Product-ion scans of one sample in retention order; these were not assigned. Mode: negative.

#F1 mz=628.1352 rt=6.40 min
140.010,677
154.056,2032
214.051,7402
215.039,677
215.052,1355
367.101,3386
367.128,677
391.094,9999
392.092,1355
412.001,677
451.085,2710
473.067,677
604.133,677
628.139,677

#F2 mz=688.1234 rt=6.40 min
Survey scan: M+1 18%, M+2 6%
214.047,9281
451.082,9999
452.089,225
688.113,636

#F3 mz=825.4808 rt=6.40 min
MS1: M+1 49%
78.958,208
140.017,208
152.992,208
214.049,9999
215.058,416
391.080,208
449.651,208
449.675,208
451.088,9145
452.083,416
473.259,208
688.117,832
688.139,416
689.120,208
704.006,416
781.393,208
781.444,1907
781.472,827
782.450,624
825.475,4067

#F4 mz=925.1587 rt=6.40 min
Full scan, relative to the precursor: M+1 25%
214.047,583
451.085,4553
452.086,104
688.124,1089
925.157,9999

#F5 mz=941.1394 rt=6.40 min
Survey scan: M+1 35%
214.049,1727
451.079,9999
452.089,665
467.059,571
467.083,259
688.121,4426
689.135,348
704.084,348
704.110,348
925.149,4248
926.175,435
941.133,5942

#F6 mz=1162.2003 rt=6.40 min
214.049,245
451.097,451
467.044,65
688.121,780
925.153,1117
926.145,65
941.116,109
941.151,109
1158.580,65
1162.189,9999

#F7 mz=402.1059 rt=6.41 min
71.016,1999
78.959,3999
78.964,1999
140.014,9999
165.042,7997
165.053,1999
171.005,1999
187.036,1999
205.055,9999
214.057,3999
261.088,1999
263.966,1999
402.102,3999

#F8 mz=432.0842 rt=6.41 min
61.986,337
75.008,675
78.956,337
78.961,337
89.022,337
96.966,337
99.007,337
129.019,1012
140.009,675
149.047,337
159.031,675
161.043,337
162.043,337
177.039,1012
177.048,337
179.064,337
195.028,330
195.051,9999
196.055,337
210.995,337
214.049,1350
216.054,337
217.051,337
252.005,337
300.036,337
402.085,337

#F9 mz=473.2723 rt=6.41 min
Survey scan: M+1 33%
140.014,500
152.997,339
214.047,9999
443.256,300

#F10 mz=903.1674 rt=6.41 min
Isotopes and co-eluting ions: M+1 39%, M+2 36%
214.047,1628
215.045,168
430.055,168
451.082,3515
467.056,168
473.259,335
566.001,168
606.072,168
627.023,168
627.065,503
628.058,168
666.048,168
666.125,670
667.046,168
667.119,168
685.914,168
688.106,8002
689.098,670
689.138,503
842.094,168
903.164,9999

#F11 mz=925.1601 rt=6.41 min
214.047,768
451.085,4787
452.089,157
688.124,1152
925.162,9999

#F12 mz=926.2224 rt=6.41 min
214.047,2348
215.050,728
451.085,9999
452.089,4812
453.099,311
688.117,1528
689.127,1701
690.127,359

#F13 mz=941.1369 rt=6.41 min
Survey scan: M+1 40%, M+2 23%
214.049,2502
451.082,9418
452.089,2093
453.093,259
467.071,1510
688.128,6161
689.120,648
704.050,259
704.099,518
819.057,259
925.093,256
925.153,1230
926.171,2158
927.137,388
927.184,259
941.129,9999

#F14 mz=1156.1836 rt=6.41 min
214.045,962
451.082,3774
452.077,240
467.029,240
467.047,721
467.071,481
682.122,240
688.102,1197
688.124,1197
689.116,481
704.088,481
704.114,240
903.147,240
903.172,240
919.090,721
919.145,721
925.153,962
926.081,240
926.119,481
926.136,962
926.192,721
927.180,240
941.073,481
941.108,1460
941.439,240
1096.080,240
1156.190,9999

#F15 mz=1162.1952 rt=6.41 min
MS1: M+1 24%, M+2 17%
214.045,173
451.082,226
688.117,416
925.166,565
926.149,61
1162.189,9999

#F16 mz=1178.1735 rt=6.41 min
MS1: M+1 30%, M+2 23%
140.009,682
214.043,1023
451.076,1705
688.080,682
688.113,2249
688.161,341
704.091,341
925.063,341
925.089,998
925.157,9999
926.119,682
926.136,341
926.162,1023
926.188,682
927.159,341
941.077,682
941.108,1364
941.138,1364
941.194,341
942.116,341
1056.995,341
1117.992,341
1118.124,341
1162.194,6720
1163.133,341
1163.181,682
1163.215,1705
1174.461,682

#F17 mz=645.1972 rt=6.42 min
119.037,268
143.044,536
150.047,536
187.067,536
214.045,536
214.057,536
216.060,268
344.031,536
364.134,804
406.892,536
407.074,268
408.166,9999
409.146,268
437.047,268
588.088,1072
588.116,804
645.203,804

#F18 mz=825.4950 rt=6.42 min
140.007,1043
214.037,1043
315.990,1043
451.040,1043
451.067,3126
451.100,2085
588.112,3126
588.289,1043
589.114,1043
610.081,1043
666.048,3126
666.074,1043
666.357,1043
702.914,1043
703.935,1043
703.987,1043
765.042,1043
781.378,1043
781.456,9999
782.442,2085
782.462,1043

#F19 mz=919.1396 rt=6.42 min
214.051,356
391.099,89
451.055,89
451.079,445
467.050,89
581.981,178
588.105,178
643.013,178
643.045,445
666.081,89
666.110,178
666.132,267
667.122,89
682.052,178
682.107,1017
683.084,178
683.131,89
704.039,89
704.095,1208
705.039,89
705.087,178
781.409,89
781.452,356
782.462,89
797.910,89
825.471,750
858.080,178
919.141,9999

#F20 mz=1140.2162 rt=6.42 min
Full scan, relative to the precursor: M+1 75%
214.049,1066
467.044,1066
666.085,2131
666.132,1066
682.089,2131
682.129,1066
688.124,1066
704.080,1066
704.114,2131
825.463,1066
864.083,1066
903.071,1066
903.117,2131
903.164,4262
903.197,1066
919.073,1066
919.120,4262
925.089,1066
925.162,9999
925.204,2131
1019.086,1066
1078.949,1066
1079.863,1066
1079.895,1066
1079.946,1066
1080.052,1066
1080.107,1066
1137.622,1066

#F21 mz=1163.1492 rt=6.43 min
78.959,988
214.049,3011
215.052,988
451.085,3811
452.086,1481
688.117,6542
689.116,7361
919.942,988
925.153,5247
926.162,9999
927.154,988
1042.000,988
1140.188,1481
1140.240,1481
1159.484,988
1159.556,988

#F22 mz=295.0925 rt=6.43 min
59.016,1999
71.017,6000
78.959,1999
88.041,6000
107.053,6000
115.001,6000
115.009,1999
119.054,1999
140.007,6000
153.003,1999
162.061,3999
176.038,1999
179.083,9999
180.067,6000

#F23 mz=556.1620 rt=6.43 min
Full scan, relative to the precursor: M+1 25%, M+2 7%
140.015,280
214.047,9999

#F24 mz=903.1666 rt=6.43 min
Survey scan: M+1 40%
214.053,320
408.166,1683
451.070,534
473.051,214
627.055,850
666.121,1160
688.106,6830
689.116,793
842.110,320
843.146,320
900.307,214
903.159,9999

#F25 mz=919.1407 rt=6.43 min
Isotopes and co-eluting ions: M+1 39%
214.027,135
214.043,270
429.062,135
451.073,270
467.050,135
520.924,270
581.961,135
643.028,539
666.125,404
666.146,404
666.164,135
667.046,135
667.108,135
682.100,995
688.073,270
688.095,539
688.132,539
704.091,969
704.136,135
705.072,135
790.050,135
858.084,270
858.108,270
903.130,270
903.159,918
903.193,539
904.139,270
919.145,9999

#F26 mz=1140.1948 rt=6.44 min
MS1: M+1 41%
666.121,392
682.093,392
688.087,392
903.159,1570
903.189,785
919.103,785
919.133,1177
919.184,392
925.153,3625
925.179,1570
926.119,392
957.903,392
958.020,392
1079.830,392
1079.974,392
1080.149,785
1080.167,392
1136.509,392
1140.206,9999

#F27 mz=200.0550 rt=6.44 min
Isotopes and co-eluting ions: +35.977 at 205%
62.967,2500
74.023,5000
74.034,5000
78.963,9999
120.964,2500
182.020,2500

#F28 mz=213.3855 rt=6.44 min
78.959,9999
140.012,1972
152.994,450

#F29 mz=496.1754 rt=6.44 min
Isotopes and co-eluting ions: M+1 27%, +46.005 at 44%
93.046,355
100.040,532
119.031,532
137.040,532
143.047,709
154.065,9999
155.062,355
155.069,355
157.060,1038
187.065,355
187.075,709
214.051,886
259.101,355
364.134,355
408.148,355
408.165,355

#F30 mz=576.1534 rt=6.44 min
154.065,9999
155.060,1009
179.060,1009
207.076,1009
214.043,3029
338.073,1009
339.071,2019
339.081,2019
339.128,1009
339.141,1009
361.084,1009
373.995,2019
417.160,2019
486.123,1009
532.241,1009
576.151,2019

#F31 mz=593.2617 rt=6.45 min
113.034,1391
130.084,2781
154.070,695
183.118,695
196.073,695
214.049,2086
216.054,695
227.093,1391
227.101,2086
265.090,695
327.162,9999
328.179,695
338.965,695
339.112,695
348.122,695
354.053,695
378.115,695
462.164,2781
473.054,695
549.258,695
575.234,695
575.264,695
591.391,695

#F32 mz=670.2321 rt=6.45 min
195.051,1255
196.059,1255
212.094,837
212.107,837
214.049,1255
295.154,837
299.080,1255
313.141,418
327.154,418
374.006,418
391.094,418
413.069,418
413.086,418
415.185,1673
433.058,418
433.184,9999
434.191,1255
457.160,418
477.078,418
487.173,418
517.185,418
526.941,837
593.248,837
610.036,418
670.228,1673

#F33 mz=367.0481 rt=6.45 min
78.960,9999
96.967,230
140.013,2629
152.994,1050
214.049,230

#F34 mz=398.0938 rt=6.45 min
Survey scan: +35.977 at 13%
78.959,581
87.056,581
131.045,1743
138.996,581
140.013,2324
152.996,1162
161.057,2324
214.043,9999
264.955,581
280.944,581
316.952,581
338.029,581
367.103,581

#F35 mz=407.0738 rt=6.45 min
59.011,1515
59.016,505
78.960,1515
89.022,505
99.047,505
100.040,1009
101.022,505
109.041,505
113.072,505
131.053,505
134.046,505
137.033,1009
140.017,2019
141.016,505
143.044,1009
152.996,1009
154.063,5097
157.063,2907
158.930,1009
161.065,1009
170.040,505
171.000,505
187.069,1009
214.049,9999
215.045,505
272.956,1009
321.118,505
364.126,505

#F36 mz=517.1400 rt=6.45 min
100.038,1045
101.023,1045
112.043,1045
115.086,1045
118.050,3134
119.015,1045
119.032,1045
137.038,2090
160.053,2090
179.041,3134
190.067,3134
195.073,1045
197.058,1045
202.062,1045
212.103,9999
213.098,1045
214.047,5224
236.030,2090
269.155,1045
280.101,1045
295.137,5224
295.161,1045
299.087,2090
313.136,2090
313.146,2090
355.075,2090
415.190,2090
427.108,2090

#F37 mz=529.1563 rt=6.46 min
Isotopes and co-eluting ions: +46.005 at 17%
101.020,765
179.049,765
190.073,1529
205.045,765
212.096,765
214.053,1529
247.066,1529
277.069,765
349.087,765
355.085,765
367.098,765
367.106,1529
367.122,765
409.131,765
469.123,2295
485.277,765
486.231,765
529.153,9999

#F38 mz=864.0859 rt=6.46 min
111.019,1765
154.061,1765
210.997,1765
214.057,3530
366.966,1765
390.036,5292
391.091,5292
391.110,1765
451.085,8822
499.024,1765
587.992,1765
611.043,1765
627.058,3530
627.100,1765
628.131,3530
628.160,1765
634.072,3530
649.066,3530
649.267,1765
688.068,1765
688.109,1765
710.043,1765
710.076,1765
803.970,1765
805.121,1765
864.087,9999

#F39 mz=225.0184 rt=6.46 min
59.016,3999
80.969,9999
121.994,1999
143.054,1999

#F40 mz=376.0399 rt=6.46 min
78.961,3530
117.022,3530
117.028,882
140.010,3530
140.023,882
152.997,1765
154.056,882
155.037,882
155.051,882
171.002,882
214.047,9999

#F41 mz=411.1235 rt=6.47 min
78.959,1085
102.044,543
131.092,1085
140.012,2170
152.994,2170
158.067,543
160.064,543
171.005,543
176.043,543
214.051,9999
215.049,543
411.123,1085

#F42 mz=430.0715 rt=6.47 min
72.990,1117
78.959,1117
89.023,1117
103.000,1117
113.022,2234
131.033,1117
133.007,1117
140.010,1117
176.036,1117
180.903,1117
187.075,1117
193.037,3352
214.049,9999
215.053,2234
294.929,1117
294.946,2234
386.248,1117

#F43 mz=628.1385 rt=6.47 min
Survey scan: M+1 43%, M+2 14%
140.012,512
152.994,373
154.059,373
214.051,9999
215.049,373
391.099,1981
451.085,466

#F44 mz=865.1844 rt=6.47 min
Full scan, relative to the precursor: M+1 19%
154.056,787
214.049,7675
391.091,3147
392.086,787
433.204,787
451.085,9999
628.138,787
656.001,787
688.046,787
688.109,1573
688.120,787
688.146,1573
710.061,787
710.125,787
744.086,787
745.045,787
803.977,787
804.934,787
865.185,3147

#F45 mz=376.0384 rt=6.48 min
78.958,499
96.009,998
139.004,499
140.010,998
143.041,499
152.999,998
154.052,499
155.043,998
162.016,1496
179.041,998
214.049,9999

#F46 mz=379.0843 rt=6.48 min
59.014,3332
78.959,3332
89.033,3332
101.023,3332
113.027,3332
140.012,6664
154.056,9999
154.070,3332
155.044,3332
161.041,3332
187.038,3332
207.127,3332
214.049,6664
221.073,3332

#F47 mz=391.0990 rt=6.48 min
78.961,935
93.045,228
137.037,269
140.012,2741
152.997,1233
154.063,6205
214.047,9999

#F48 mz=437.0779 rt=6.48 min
59.009,599
96.005,1198
96.014,1198
119.024,599
127.049,599
140.068,599
152.027,599
153.056,599
154.063,1198
155.069,599
155.088,599
158.024,599
165.062,599
177.035,599
177.044,599
179.037,1797
183.079,1797
195.073,599
195.084,599
197.042,599
202.068,599
212.105,9999
214.045,2396
227.063,1198
259.028,599
261.056,1198
295.141,2995
299.082,1198

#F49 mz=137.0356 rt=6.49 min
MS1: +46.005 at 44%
76.970,9999

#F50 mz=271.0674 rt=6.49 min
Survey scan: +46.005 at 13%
59.014,1061
78.960,9999
87.006,2121
93.046,3181
96.967,1061
110.069,1061
136.053,1061
137.030,2121
152.996,2121
154.066,5302
161.038,1061
171.004,3181
179.050,2121
188.938,2121
239.071,1061

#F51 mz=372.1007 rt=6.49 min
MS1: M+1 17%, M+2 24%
59.016,1173
75.007,1173
87.006,1173
96.969,1173
99.009,2346
129.015,2346
134.046,4692
135.027,2346
154.068,2346
177.037,2346
178.934,1173
195.047,9999
214.043,1173

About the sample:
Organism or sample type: Homo sapiens
MS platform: ABI Sciex 6600 TripleTOF
Study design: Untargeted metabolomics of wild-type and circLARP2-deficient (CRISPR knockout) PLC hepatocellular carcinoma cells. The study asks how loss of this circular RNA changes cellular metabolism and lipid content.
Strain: PLC/PRF/5 (PLC) hepatocellular carcinoma cell line
Genotype: circLARP2 knockout
Material: Cultured cells
This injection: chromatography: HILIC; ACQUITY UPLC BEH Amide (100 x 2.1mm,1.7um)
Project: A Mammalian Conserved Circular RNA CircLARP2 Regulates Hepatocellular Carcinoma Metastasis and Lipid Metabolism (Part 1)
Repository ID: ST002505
